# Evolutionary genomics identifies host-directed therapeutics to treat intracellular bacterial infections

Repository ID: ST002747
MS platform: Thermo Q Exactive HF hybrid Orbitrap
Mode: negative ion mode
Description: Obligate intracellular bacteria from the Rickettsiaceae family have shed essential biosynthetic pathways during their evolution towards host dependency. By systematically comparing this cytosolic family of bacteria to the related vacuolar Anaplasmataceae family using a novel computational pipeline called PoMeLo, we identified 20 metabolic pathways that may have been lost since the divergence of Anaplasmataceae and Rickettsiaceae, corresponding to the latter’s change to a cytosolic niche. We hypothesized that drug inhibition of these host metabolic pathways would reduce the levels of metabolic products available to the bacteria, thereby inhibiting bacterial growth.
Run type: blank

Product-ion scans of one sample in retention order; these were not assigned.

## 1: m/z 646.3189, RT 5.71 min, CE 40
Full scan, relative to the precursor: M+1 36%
mz,intensity
646.3210,11
339.3274,100
301.7883,32
225.9355,12
202.8768,9
105.9956,34

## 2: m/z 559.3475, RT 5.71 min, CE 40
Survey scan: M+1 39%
mz,intensity
419.8743,74
301.7995,100
144.0110,76
138.1725,77
112.9847,85
68.9946,69
56.9156,74

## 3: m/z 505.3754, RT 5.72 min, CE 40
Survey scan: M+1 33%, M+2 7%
mz,intensity
485.2277,4
445.3572,8
301.7974,6
59.0125,100

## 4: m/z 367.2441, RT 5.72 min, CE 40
mz,intensity
301.8015,100
250.7757,69
128.9424,74
55.9988,66

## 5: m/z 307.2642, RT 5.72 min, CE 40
mz,intensity
307.2642,100
301.7940,44
279.0763,14
255.2697,11
208.0048,11
140.0015,10

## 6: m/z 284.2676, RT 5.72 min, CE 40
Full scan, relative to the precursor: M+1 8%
mz,intensity
284.2672,100
246.0331,6
231.7980,4
208.0811,5
121.0229,4
95.0377,4
72.0952,5

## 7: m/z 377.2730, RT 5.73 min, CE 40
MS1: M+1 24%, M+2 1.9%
mz,intensity
354.1216,73
301.7877,100
128.5475,70
111.0148,59
107.2300,61
103.5695,74
96.2686,62
72.5842,70

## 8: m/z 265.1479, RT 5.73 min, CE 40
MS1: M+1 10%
mz,intensity
265.1476,88
136.7516,5
96.9590,100
93.7737,5
74.7590,5
55.2710,5

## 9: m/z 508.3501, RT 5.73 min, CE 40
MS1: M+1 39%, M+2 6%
mz,intensity
337.3483,10
301.7925,40
295.9356,12
198.8733,11
194.9384,11
61.9871,100
59.0129,15

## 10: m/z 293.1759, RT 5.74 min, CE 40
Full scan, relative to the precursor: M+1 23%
mz,intensity
293.1765,71
274.8806,17
272.8112,9
249.8599,11
249.1846,14
236.1049,78
221.1537,100
220.1458,51
196.0179,8
193.1592,64
192.1148,23
136.0884,22
113.9950,8
96.9591,24
71.0124,8
69.0483,7
62.0207,9

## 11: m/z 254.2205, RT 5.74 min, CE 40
mz,intensity
254.2202,100
175.7734,8
103.2750,7
76.0673,7
72.6225,7

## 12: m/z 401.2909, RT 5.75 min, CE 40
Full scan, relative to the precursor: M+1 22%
mz,intensity
382.7911,91
301.8074,100
284.6349,97
147.0549,86
127.4531,85
115.4739,87
67.4541,76
61.5097,82
59.4558,94

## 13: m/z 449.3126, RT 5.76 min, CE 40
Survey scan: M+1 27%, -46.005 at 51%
mz,intensity
423.3683,83
314.9312,100
301.7733,89
179.9784,88
91.9079,80

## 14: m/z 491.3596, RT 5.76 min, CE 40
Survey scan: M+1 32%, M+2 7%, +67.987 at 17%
mz,intensity
301.8154,80
301.7757,100
264.7217,43
83.0717,43

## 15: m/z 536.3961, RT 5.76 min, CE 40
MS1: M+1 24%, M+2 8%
mz,intensity
477.0380,28
401.7024,27
372.7224,27
307.8748,30
301.8001,75
185.0672,23
88.0646,20
61.9872,100

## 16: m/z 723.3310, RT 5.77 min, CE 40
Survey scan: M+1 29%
mz,intensity
513.8679,13
335.8027,13
227.1898,12
61.9871,100

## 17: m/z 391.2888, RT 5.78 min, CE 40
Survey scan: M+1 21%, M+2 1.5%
mz,intensity
331.2682,2
318.6487,1
123.8881,1
65.5936,1
59.0126,100
57.6812,1

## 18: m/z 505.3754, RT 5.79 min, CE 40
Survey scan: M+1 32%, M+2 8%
mz,intensity
445.3542,6
301.8010,9
59.0125,100
51.0762,3

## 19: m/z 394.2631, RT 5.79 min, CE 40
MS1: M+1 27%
mz,intensity
301.8027,36
223.0918,23
191.0725,21
145.1043,20
92.1038,21
61.9871,100
59.0127,30

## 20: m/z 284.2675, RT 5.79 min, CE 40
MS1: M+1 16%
mz,intensity
284.2675,100
230.6762,4
219.2901,4
130.1283,4
123.3426,4
79.1561,4
67.9763,4
56.6201,4

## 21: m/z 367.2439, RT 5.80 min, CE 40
mz,intensity
301.8140,48
301.7718,100
121.9842,31
120.9915,24

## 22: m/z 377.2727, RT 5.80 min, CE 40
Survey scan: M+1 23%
mz,intensity
301.7792,100
246.7668,88
234.8800,98
75.0243,82
56.0812,79
54.9833,74

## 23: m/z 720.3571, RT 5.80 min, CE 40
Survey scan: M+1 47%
mz,intensity
301.7920,27
279.2900,18
132.8399,17
91.1019,16
59.0126,100

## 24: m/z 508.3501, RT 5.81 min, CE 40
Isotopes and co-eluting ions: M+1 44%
mz,intensity
301.8057,96
293.0973,24
275.7779,22
156.9702,26
110.0568,21
61.9872,100

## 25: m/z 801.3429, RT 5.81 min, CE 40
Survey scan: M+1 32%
mz,intensity
677.1676,7
452.6622,7
301.7854,29
153.0596,10
123.9495,7
99.8726,6
97.8701,6
61.9870,100

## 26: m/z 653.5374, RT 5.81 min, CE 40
mz,intensity
408.2357,32
301.7822,34
127.0664,31
93.9979,28
83.8871,24
59.0128,100

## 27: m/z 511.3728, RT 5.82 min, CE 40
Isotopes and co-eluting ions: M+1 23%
mz,intensity
469.8167,58
346.7473,71
301.8103,100
301.7723,85
267.1706,70
223.0215,53

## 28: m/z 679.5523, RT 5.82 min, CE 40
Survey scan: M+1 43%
mz,intensity
305.4822,32
301.7973,100
288.4295,34
264.6386,36
193.9653,33
177.2510,33
152.7749,30
90.5500,28
70.3687,30
60.2304,27
59.0127,100
56.7707,35

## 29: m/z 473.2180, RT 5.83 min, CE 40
mz,intensity
301.7802,25
267.2692,100
96.0701,28

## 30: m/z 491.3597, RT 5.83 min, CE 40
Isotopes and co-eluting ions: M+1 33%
mz,intensity
301.8048,100
256.6436,50
197.2846,51
180.3560,44
108.8426,45
107.8926,57
77.6325,50
74.7716,42
59.6852,46
50.3096,44
